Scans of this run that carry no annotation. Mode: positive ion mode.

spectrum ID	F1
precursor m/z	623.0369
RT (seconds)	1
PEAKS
(331.9520,8%)
(351.9621,7%)
(393.9693,12%)
(413.9746,8%)
(415.9723,11%)
(455.9886,12%)
(457.9869,4%)
(475.9909,15%)
(477.9911,29%)
(478.9875,4%)
(540.0063,78%)
(541.0066,8%)
(558.0138,28%)
(623.0309,100%)

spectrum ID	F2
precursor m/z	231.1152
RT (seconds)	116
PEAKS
(84.9610,19%)
(117.0603,7%)
(118.0633,7%)
(128.0460,8%)
(130.0645,38%)
(143.0722,100%)
(144.0753,10%)
(146.0585,8%)
(154.0628,6%)
(156.0819,14%)
(157.0896,19%)
(158.0947,52%)
(158.9267,7%)
(168.0813,22%)
(169.0877,5%)
(194.9040,6%)

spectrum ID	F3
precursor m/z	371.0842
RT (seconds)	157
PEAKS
(56.9633,8%)
(110.0294,3%)
(116.0713,4%)
(132.9959,4%)
(144.9960,4%)
(147.9816,5%)
(151.0072,4%)
(159.0087,4%)
(159.0786,5%)
(161.0258,9%)
(162.0300,5%)
(163.0036,4%)
(179.0337,4%)
(191.0054,5%)
(193.0140,5%)
(196.0034,4%)
(205.0170,65%)
(206.0181,4%)
(215.0560,4%)
(223.0277,100%)
(224.0308,10%)
(229.0411,3%)
(241.0374,60%)
(242.0490,5%)
(243.0459,4%)
(247.9283,9%)
(259.0478,13%)

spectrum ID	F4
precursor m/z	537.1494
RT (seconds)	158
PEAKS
(130.0484,5%)
(205.0171,72%)
(206.0183,10%)
(207.0167,6%)
(223.0274,100%)
(224.0297,13%)
(241.0385,97%)
(242.0426,13%)
(245.0351,6%)
(259.0480,18%)
(260.0513,6%)
(371.0799,71%)
(372.0824,11%)
(389.0853,9%)
(444.0696,4%)
(460.4941,5%)

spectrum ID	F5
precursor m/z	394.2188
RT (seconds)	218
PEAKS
(83.0855,7%)
(124.0759,19%)
(125.0835,5%)
(126.0902,6%)
(131.0018,6%)
(150.0887,11%)
(180.1015,100%)
(181.1074,16%)
(198.0909,7%)
(212.1070,6%)
(213.1116,5%)
(226.0365,6%)
(272.1277,66%)
(303.1713,9%)

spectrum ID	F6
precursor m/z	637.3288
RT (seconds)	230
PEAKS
(343.1660,37%)
(344.1734,100%)
(345.1764,26%)
(346.1813,5%)
(469.2553,20%)
(470.2547,7%)
(512.2383,19%)
(513.2443,5%)
(637.3231,42%)

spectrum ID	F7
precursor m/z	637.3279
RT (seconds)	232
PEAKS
(121.0877,3%)
(201.0588,3%)
(253.1396,3%)
(343.1658,45%)
(344.1727,100%)
(345.1460,3%)
(345.1781,12%)
(346.1806,3%)
(455.2380,3%)
(469.2567,18%)
(470.2643,8%)
(492.0062,5%)
(512.2440,16%)
(637.3196,27%)

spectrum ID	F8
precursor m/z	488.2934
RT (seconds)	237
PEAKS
(128.0709,9%)
(140.1097,7%)
(150.0542,6%)
(178.0975,9%)
(180.1017,5%)
(184.1104,5%)
(196.1068,32%)
(197.1152,6%)
(281.2278,5%)
(299.2351,5%)
(474.3575,100%)
(475.3642,23%)

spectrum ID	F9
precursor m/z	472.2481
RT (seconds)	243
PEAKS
(108.0445,4%)
(138.0922,5%)
(140.0720,5%)
(168.0665,11%)
(168.1012,5%)
(180.1004,100%)
(181.1042,18%)
(233.1094,4%)
(303.1718,19%)
(328.8972,4%)
(347.1588,13%)
(470.2855,4%)

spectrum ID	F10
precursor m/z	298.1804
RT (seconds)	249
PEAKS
(108.0805,27%)
(126.0896,100%)
(131.0551,25%)
(149.0608,35%)
(158.9301,21%)
(166.0878,78%)
(178.0837,24%)
(180.1038,45%)
(186.8763,25%)
(212.1287,37%)
(214.9176,26%)
(261.1132,21%)
(272.1496,24%)
(285.1593,34%)
(286.1648,21%)

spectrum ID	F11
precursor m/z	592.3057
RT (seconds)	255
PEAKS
(86.0961,3%)
(90.9777,4%)
(126.0907,6%)
(150.0912,4%)
(161.1314,5%)
(166.0864,8%)
(180.1016,11%)
(289.2171,10%)
(290.2262,4%)
(299.1738,35%)
(300.1816,38%)
(301.1862,9%)
(343.1656,7%)
(344.1682,15%)
(345.1812,82%)
(346.1830,18%)
(423.2501,8%)
(433.3213,4%)
(434.3473,6%)
(468.1604,5%)
(468.2485,4%)
(470.2660,100%)
(471.2704,19%)
(472.2702,3%)
(532.2651,5%)
(589.3143,11%)
(590.3315,4%)
(592.3128,11%)

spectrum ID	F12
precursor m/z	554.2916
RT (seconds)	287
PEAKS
(84.0428,4%)
(112.0729,4%)
(118.0627,9%)
(120.0792,16%)
(126.0903,4%)
(135.1158,4%)
(136.0731,6%)
(147.0415,5%)
(147.0944,4%)
(151.1083,5%)
(153.1283,18%)
(164.0689,16%)
(165.0559,13%)
(165.1260,8%)
(177.1009,15%)
(182.0824,14%)
(182.1540,100%)
(183.1567,8%)
(186.0532,4%)
(203.0835,5%)
(209.0954,4%)
(210.1484,53%)
(211.1511,6%)
(221.0895,7%)
(355.1983,4%)
(373.2111,31%)
(374.2162,6%)
(446.0375,4%)

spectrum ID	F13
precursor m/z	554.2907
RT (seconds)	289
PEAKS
(56.9598,5%)
(81.0682,5%)
(91.0541,7%)
(118.0638,9%)
(120.0807,10%)
(123.1172,4%)
(135.1166,8%)
(153.1263,12%)
(164.0701,23%)
(165.0548,17%)
(165.1255,10%)
(177.1022,10%)
(182.0800,25%)
(182.1545,100%)
(183.1558,12%)
(186.0538,5%)
(203.0773,8%)
(204.0892,5%)
(210.1493,54%)
(211.1520,9%)
(214.9237,4%)
(221.0877,17%)
(222.0972,7%)
(231.1185,5%)
(236.1147,5%)
(373.2105,15%)
(374.2148,7%)
(459.2741,6%)

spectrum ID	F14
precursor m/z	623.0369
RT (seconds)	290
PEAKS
(269.9366,5%)
(325.1018,4%)
(331.9534,4%)
(351.9581,5%)
(393.9702,14%)
(413.9754,10%)
(415.9749,12%)
(455.9860,16%)
(475.9941,18%)
(476.9964,4%)
(477.9889,28%)
(478.9832,4%)
(540.0070,75%)
(541.0099,9%)
(558.0137,28%)
(623.0322,100%)

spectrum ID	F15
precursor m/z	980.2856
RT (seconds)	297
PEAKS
(359.2553,23%)
(360.2614,6%)
(644.0090,100%)
(645.0186,19%)
(646.0114,4%)

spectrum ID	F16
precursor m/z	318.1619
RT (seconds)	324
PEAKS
(83.0858,3%)
(126.0867,4%)
(138.0896,5%)
(162.0915,3%)
(168.1054,3%)
(180.1011,100%)
(181.1046,9%)
(200.0612,2%)
(206.0497,38%)
(207.0591,3%)
(210.0464,3%)
(224.0600,41%)
(225.0633,4%)
(242.0661,14%)

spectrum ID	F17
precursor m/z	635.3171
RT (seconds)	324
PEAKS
(159.1181,3%)
(180.1005,19%)
(309.3415,3%)
(331.1320,35%)
(332.1362,5%)
(337.1521,3%)
(341.1496,3%)
(349.1451,64%)
(350.1441,11%)
(361.1366,4%)
(367.1548,100%)
(368.1546,13%)
(379.1537,3%)
(385.1395,10%)
(386.1509,6%)
(403.1610,7%)
(456.2178,36%)
(457.2162,20%)
(458.2270,5%)
(474.2279,4%)
(510.2272,50%)
(511.2305,18%)
(512.2314,5%)
(591.3198,3%)
(635.3115,35%)

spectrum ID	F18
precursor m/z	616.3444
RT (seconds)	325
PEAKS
(148.0735,4%)
(168.1014,2%)
(180.1014,16%)
(181.1054,3%)
(197.0771,3%)
(202.0841,16%)
(203.0906,3%)
(283.1771,2%)
(288.9188,3%)
(305.1795,3%)
(315.1676,100%)
(316.1707,19%)
(327.1678,60%)
(328.1704,10%)
(510.2242,6%)
(511.2198,2%)
(547.3239,2%)

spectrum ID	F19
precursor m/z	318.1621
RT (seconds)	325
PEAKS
(126.0916,10%)
(138.0875,5%)
(162.0921,11%)
(178.8923,4%)
(180.1007,100%)
(181.1045,7%)
(206.0484,16%)
(224.0580,30%)
(225.0568,10%)
(242.0684,31%)

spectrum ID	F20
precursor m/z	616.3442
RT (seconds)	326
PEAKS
(71.0142,3%)
(180.1044,10%)
(202.0830,18%)
(315.1680,100%)
(327.1667,36%)
(328.1670,10%)

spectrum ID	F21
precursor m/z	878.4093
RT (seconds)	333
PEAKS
(308.1251,100%)
(309.1306,15%)
(310.1420,22%)
(326.1328,25%)
(593.2510,5%)

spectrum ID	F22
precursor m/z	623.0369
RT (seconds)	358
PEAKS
(291.9353,4%)
(331.9557,8%)
(351.9633,7%)
(353.9554,5%)
(391.9766,4%)
(393.9711,14%)
(413.9748,11%)
(414.9779,4%)
(415.9715,7%)
(455.9863,21%)
(457.9882,8%)
(475.9910,15%)
(477.9903,35%)
(478.9813,6%)
(493.9998,6%)
(540.0070,95%)
(541.0066,10%)
(558.0176,39%)
(559.0153,5%)
(623.0332,100%)

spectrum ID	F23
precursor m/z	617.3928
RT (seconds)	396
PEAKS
(204.9735,6%)
(248.9161,10%)
(277.0863,29%)
(278.0926,6%)
(287.9430,7%)
(290.9301,13%)
(291.9422,6%)
(329.9631,7%)
(331.9560,17%)
(393.9651,19%)
(395.9606,6%)
(404.9327,8%)
(411.9874,5%)
(413.9738,14%)
(415.9734,15%)
(455.9896,25%)
(457.9844,10%)
(475.9978,13%)
(477.9915,32%)
(478.9938,12%)
(525.3473,16%)
(526.3347,10%)
(540.0058,95%)
(558.0142,37%)
(617.3872,100%)

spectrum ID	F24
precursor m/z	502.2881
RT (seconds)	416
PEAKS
(179.0989,2%)
(346.1172,3%)
(397.2411,32%)
(398.2443,4%)
(415.2514,65%)
(416.2534,15%)
(433.2640,67%)
(434.2664,18%)
(435.2696,2%)
(451.2726,100%)
(452.2751,18%)
(453.2809,5%)
(455.2611,3%)
(469.2787,4%)
(470.2900,4%)
(479.2657,3%)

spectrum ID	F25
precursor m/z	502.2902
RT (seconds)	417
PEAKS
(264.9631,4%)
(397.2451,28%)
(398.2494,6%)
(415.2515,45%)
(416.2595,19%)
(417.2552,6%)
(433.2651,63%)
(434.2669,10%)
(435.2760,5%)
(451.2736,100%)
(452.2743,32%)
(453.2782,5%)
(469.2792,5%)

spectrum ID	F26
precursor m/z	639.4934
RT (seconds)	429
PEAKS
(97.0664,4%)
(321.2104,15%)
(322.2149,4%)
(339.2211,55%)
(340.2266,15%)
(341.2091,5%)
(345.2331,5%)
(357.2325,100%)
(358.2335,23%)
(359.2254,7%)
(375.2406,53%)
(376.2454,15%)
(639.4877,29%)

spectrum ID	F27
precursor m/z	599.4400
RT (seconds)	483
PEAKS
(237.1087,5%)
(319.1931,32%)
(320.1971,6%)
(325.2122,11%)
(337.2054,100%)
(338.2043,27%)
(341.2013,4%)
(355.2135,15%)
(367.1458,4%)

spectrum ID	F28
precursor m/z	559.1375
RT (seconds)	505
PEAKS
(184.8911,3%)
(225.0631,3%)
(301.0647,5%)
(368.7492,4%)
(559.1320,100%)

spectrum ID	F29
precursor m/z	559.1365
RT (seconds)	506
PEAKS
(223.0658,3%)
(225.0478,2%)
(226.0386,3%)
(281.0493,3%)
(285.0126,1%)
(301.0669,3%)
(357.0720,1%)
(559.1298,100%)

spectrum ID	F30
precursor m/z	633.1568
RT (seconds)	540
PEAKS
(167.0538,1%)
(207.0301,1%)
(223.0633,2%)
(225.0621,1%)
(242.8472,1%)
(266.9952,2%)
(281.0569,1%)
(285.0064,1%)
(299.0668,2%)
(300.0644,1%)
(341.0172,1%)
(342.7729,1%)
(355.0706,1%)
(356.0706,3%)
(357.0721,4%)
(358.0655,3%)
(359.0323,2%)
(361.0168,1%)
(372.1022,1%)
(633.1508,100%)

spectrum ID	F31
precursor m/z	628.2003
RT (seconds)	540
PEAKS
(73.0461,11%)
(223.0635,49%)
(224.0637,14%)
(225.0428,19%)
(266.9981,22%)
(269.9937,9%)
(281.0518,13%)
(285.0080,43%)
(286.0109,8%)
(287.0123,12%)
(297.0852,8%)
(299.0664,36%)
(300.0627,20%)
(341.0140,8%)
(355.0705,100%)
(356.0725,45%)
(357.0755,18%)
(359.0295,23%)
(371.1012,39%)
(372.0982,7%)
(373.1027,7%)
(374.0966,10%)
(429.0811,11%)
(625.0350,9%)

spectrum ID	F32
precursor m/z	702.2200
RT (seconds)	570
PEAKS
(64.9762,12%)
(149.0466,12%)
(184.8836,13%)
(200.9535,14%)
(223.0617,46%)
(226.9509,13%)
(281.0482,21%)
(285.0113,33%)
(297.0797,15%)
(299.0647,42%)
(344.0141,15%)
(346.7899,11%)
(355.0673,100%)
(356.0700,13%)
(357.0676,25%)
(359.0249,25%)
(371.0993,44%)
(372.1006,11%)
(429.0837,26%)
(692.3636,12%)

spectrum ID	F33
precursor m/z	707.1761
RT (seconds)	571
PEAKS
(73.0456,1%)
(80.9506,1%)
(82.9437,1%)
(150.0453,1%)
(184.8891,1%)
(223.0647,3%)
(224.0636,1%)
(225.0493,1%)
(266.9997,1%)
(284.8125,1%)
(287.0075,1%)
(299.0599,1%)
(300.0708,1%)
(301.0558,1%)
(342.7707,1%)
(355.0663,4%)
(356.0635,2%)
(357.0664,5%)
(359.0310,1%)
(359.0572,1%)
(360.0328,1%)
(361.0242,1%)
(373.0948,2%)
(375.0857,1%)
(429.0865,1%)
(431.0873,1%)
(446.7234,1%)
(707.1685,100%)

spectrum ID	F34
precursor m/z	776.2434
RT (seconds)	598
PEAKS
(73.0465,21%)
(181.0807,18%)
(223.0623,100%)
(224.0665,16%)
(225.0364,18%)
(266.9966,16%)
(281.0535,23%)
(282.0498,12%)
(297.0840,32%)
(299.0633,28%)
(300.0580,18%)
(341.0180,18%)
(355.0017,12%)
(355.0695,82%)
(356.0662,55%)
(357.0683,18%)
(359.0271,60%)
(360.0291,14%)
(371.1006,64%)
(372.1002,45%)
(373.0872,18%)
(429.0870,36%)
(430.0905,19%)
(445.1202,20%)
(447.1233,13%)
(503.1091,14%)
(505.1039,12%)
(676.4722,11%)

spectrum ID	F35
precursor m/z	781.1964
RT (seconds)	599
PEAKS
(149.0443,1%)
(223.0642,5%)
(225.0638,1%)
(267.0031,1%)
(281.0512,3%)
(286.0106,1%)
(297.0775,1%)
(298.0845,1%)
(299.0621,3%)
(300.0642,2%)
(301.0581,2%)
(302.0668,1%)
(355.0687,9%)
(356.0677,6%)
(357.0724,6%)
(359.0282,3%)
(360.0341,1%)
(361.0252,2%)
(362.0252,1%)
(371.1007,4%)
(372.0973,2%)
(373.0983,3%)
(429.0893,2%)
(430.0883,2%)
(431.0874,1%)
(445.1219,1%)
(446.1232,1%)
(781.1885,100%)

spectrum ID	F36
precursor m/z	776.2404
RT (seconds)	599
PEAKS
(167.0543,8%)
(223.0620,21%)
(224.0677,8%)
(225.0639,6%)
(281.0531,19%)
(282.0477,7%)
(285.0124,19%)
(297.0821,7%)
(298.0796,6%)
(299.0605,39%)
(300.0641,11%)
(341.0177,17%)
(355.0707,100%)
(356.0712,29%)
(357.0666,25%)
(359.0280,33%)
(360.0238,10%)
(361.0252,9%)
(371.0988,58%)
(372.1009,15%)
(373.0948,12%)
(374.0875,7%)
(415.0441,9%)
(429.0879,36%)
(430.0914,10%)
(431.0855,11%)
(445.1163,20%)
(446.1219,11%)

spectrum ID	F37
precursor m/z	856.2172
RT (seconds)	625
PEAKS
(223.0633,13%)
(239.0948,8%)
(281.0546,5%)
(282.0536,5%)
(283.0479,7%)
(297.0846,6%)
(301.0596,11%)
(343.0078,5%)
(355.0710,39%)
(356.0715,18%)
(357.0689,49%)
(358.0656,13%)
(359.0661,5%)
(360.0301,7%)
(361.0215,6%)
(362.0368,5%)
(371.1032,23%)
(372.0981,14%)
(373.0966,20%)
(374.0981,7%)
(429.0853,14%)
(430.0873,12%)
(431.0897,16%)
(432.0913,5%)
(445.1226,8%)
(446.1182,11%)
(447.1183,11%)
(856.2098,100%)

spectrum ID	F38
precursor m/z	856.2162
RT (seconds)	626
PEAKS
(223.0647,7%)
(225.0604,15%)
(282.0505,12%)
(283.0540,5%)
(299.0646,13%)
(301.0603,9%)
(343.0238,6%)
(355.0700,52%)
(356.0727,27%)
(357.0665,40%)
(358.0638,10%)
(360.0300,10%)
(361.0258,12%)
(371.1033,24%)
(372.1019,23%)
(373.1005,39%)
(374.1070,17%)
(375.0904,15%)
(417.0331,7%)
(430.0900,10%)
(431.0886,13%)
(432.0848,8%)
(445.1229,6%)
(447.1161,12%)
(448.1251,12%)
(449.1183,8%)
(519.2562,6%)
(856.2039,100%)

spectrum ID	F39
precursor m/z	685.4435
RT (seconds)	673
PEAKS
(226.9515,1%)
(685.4368,100%)

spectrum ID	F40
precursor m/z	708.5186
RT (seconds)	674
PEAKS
(158.9666,5%)
(226.9522,13%)
(295.1513,6%)
(323.1468,5%)
(495.2663,54%)
(496.2657,25%)
(497.2747,5%)
(551.2802,5%)
(551.3289,99%)
(552.3273,36%)
(553.3413,6%)
(607.3920,100%)
(608.3964,32%)
(610.3992,5%)
(663.4523,99%)
(664.4578,43%)
(665.4602,24%)
(708.5112,7%)

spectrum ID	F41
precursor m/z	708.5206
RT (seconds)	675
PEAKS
(89.0599,3%)
(226.9509,9%)
(293.1260,3%)
(409.2169,3%)
(439.2027,7%)
(495.2658,63%)
(496.2693,20%)
(497.2708,3%)
(551.3289,90%)
(552.3328,41%)
(554.3427,3%)
(607.3907,100%)
(608.3967,45%)
(609.3928,13%)
(610.4014,4%)
(663.4547,74%)
(664.4611,43%)
(665.4644,11%)
(696.4810,3%)
(706.1432,3%)
(708.5101,5%)

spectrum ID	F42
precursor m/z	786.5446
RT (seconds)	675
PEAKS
(122.0950,42%)
(124.0865,100%)
(125.0880,10%)
(301.0592,5%)
(309.1287,5%)
(495.2423,6%)
(495.2718,8%)
(551.3325,21%)
(552.3271,11%)
(607.3928,27%)
(608.4008,5%)
(608.4304,6%)
(663.4559,40%)
(664.4622,15%)
(665.4582,6%)
(729.9785,5%)
(783.8741,6%)

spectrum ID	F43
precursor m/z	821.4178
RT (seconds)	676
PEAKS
(156.9866,6%)
(209.0798,6%)
(216.9255,8%)
(226.9498,9%)
(315.1885,8%)
(685.4354,100%)
(686.4352,27%)
(687.4375,14%)

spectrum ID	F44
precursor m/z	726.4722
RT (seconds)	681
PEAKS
(216.9173,2%)
(226.9478,4%)
(685.4360,100%)
(686.4416,36%)
(687.4432,12%)

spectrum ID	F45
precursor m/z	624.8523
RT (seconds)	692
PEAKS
(148.9843,2%)
(216.9207,3%)
(218.9150,3%)
(223.0940,3%)
(226.9496,11%)
(352.8941,2%)
(540.0059,4%)
(549.3076,2%)
(559.1239,3%)
(621.3116,2%)
(622.0284,100%)
(623.0274,18%)
(623.3361,3%)

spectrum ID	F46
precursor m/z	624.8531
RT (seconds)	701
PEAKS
(123.0401,4%)
(153.0507,3%)
(181.0832,3%)
(200.9550,2%)
(209.0832,4%)
(216.9249,5%)
(218.9195,5%)
(226.9504,16%)
(288.1543,3%)
(295.1559,3%)
(354.9839,3%)
(362.9307,5%)
(540.0139,3%)
(622.0302,100%)
(623.0329,25%)

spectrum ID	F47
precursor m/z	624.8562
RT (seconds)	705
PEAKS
(216.9288,2%)
(218.9146,3%)
(226.9508,11%)
(281.1369,2%)
(284.9047,3%)
(311.1508,2%)
(418.9559,3%)
(486.9825,2%)
(558.9658,2%)
(580.9901,2%)
(622.0298,100%)
(623.0322,15%)
(623.3019,2%)

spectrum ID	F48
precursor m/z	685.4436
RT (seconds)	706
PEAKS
(90.9759,6%)
(122.9867,2%)
(123.0424,3%)
(158.9642,3%)
(195.1031,5%)
(216.9226,4%)
(226.9529,7%)
(551.3393,2%)
(559.4536,2%)
(623.4930,3%)
(683.6191,3%)
(685.4374,100%)

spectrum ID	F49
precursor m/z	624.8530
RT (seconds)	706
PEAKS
(90.9778,3%)
(156.9862,4%)
(158.9629,5%)
(206.8999,2%)
(216.9165,2%)
(226.9494,11%)
(235.1258,3%)
(239.1264,2%)
(250.1746,2%)
(251.0913,2%)
(284.9555,4%)
(297.2877,2%)
(339.1360,2%)
(413.0013,2%)
(420.8858,3%)
(422.8866,2%)
(422.9608,2%)
(455.2411,2%)
(479.3451,2%)
(505.3256,3%)
(506.3134,2%)
(559.1351,2%)
(560.1334,2%)
(561.0465,2%)
(622.0302,100%)
(623.0348,16%)
(623.0944,2%)
(623.3453,2%)

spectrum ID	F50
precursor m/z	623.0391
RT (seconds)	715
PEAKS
(90.9755,23%)
(158.9666,16%)
(216.9239,30%)
(218.9173,16%)
(226.0457,10%)
(226.9523,62%)
(280.8998,12%)
(284.9534,10%)
(327.1930,10%)
(355.0701,13%)
(367.1486,14%)
(367.1776,12%)
(394.2636,12%)
(420.8825,11%)
(430.9137,12%)
(439.2023,12%)
(619.9652,11%)
(620.3583,10%)
(621.2777,10%)
(623.0351,100%)

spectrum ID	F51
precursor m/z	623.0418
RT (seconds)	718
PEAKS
(80.9470,23%)
(90.9750,26%)
(158.9630,47%)
(216.9209,50%)
(226.9515,69%)
(253.1091,20%)
(269.9331,22%)
(307.1472,18%)
(413.9864,23%)
(475.9902,25%)
(477.9908,20%)
(540.0016,100%)
(558.0177,39%)
(559.0911,17%)
(623.0328,90%)

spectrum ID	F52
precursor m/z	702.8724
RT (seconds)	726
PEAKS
(90.9763,9%)
(158.9638,17%)
(200.9520,6%)
(226.9506,100%)
(227.9559,7%)
(294.9485,8%)
(325.1744,5%)
(362.9291,23%)
(430.8496,4%)
(430.9135,3%)

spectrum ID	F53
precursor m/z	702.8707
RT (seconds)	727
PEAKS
(90.9771,6%)
(158.9642,12%)
(226.9510,100%)
(227.9535,4%)
(294.9398,5%)
(362.9252,25%)
(430.9155,9%)

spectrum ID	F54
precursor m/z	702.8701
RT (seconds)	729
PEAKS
(90.9768,7%)
(158.9638,16%)
(226.9510,100%)
(227.9519,4%)
(294.9389,7%)
(362.9254,29%)
(363.9282,2%)
(430.9146,12%)
(431.9139,2%)
(498.9025,2%)

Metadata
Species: Homo sapiens
MS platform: maXis
Study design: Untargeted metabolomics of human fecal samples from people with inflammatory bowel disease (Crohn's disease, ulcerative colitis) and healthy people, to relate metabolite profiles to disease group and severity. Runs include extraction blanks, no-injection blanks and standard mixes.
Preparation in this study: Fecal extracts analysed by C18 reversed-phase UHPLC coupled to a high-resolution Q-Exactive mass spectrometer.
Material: feces
Clinical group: healthy
Project: IBD Severity Part 2 Human Samples
Tags: Human, IBD, Fecal, Serum
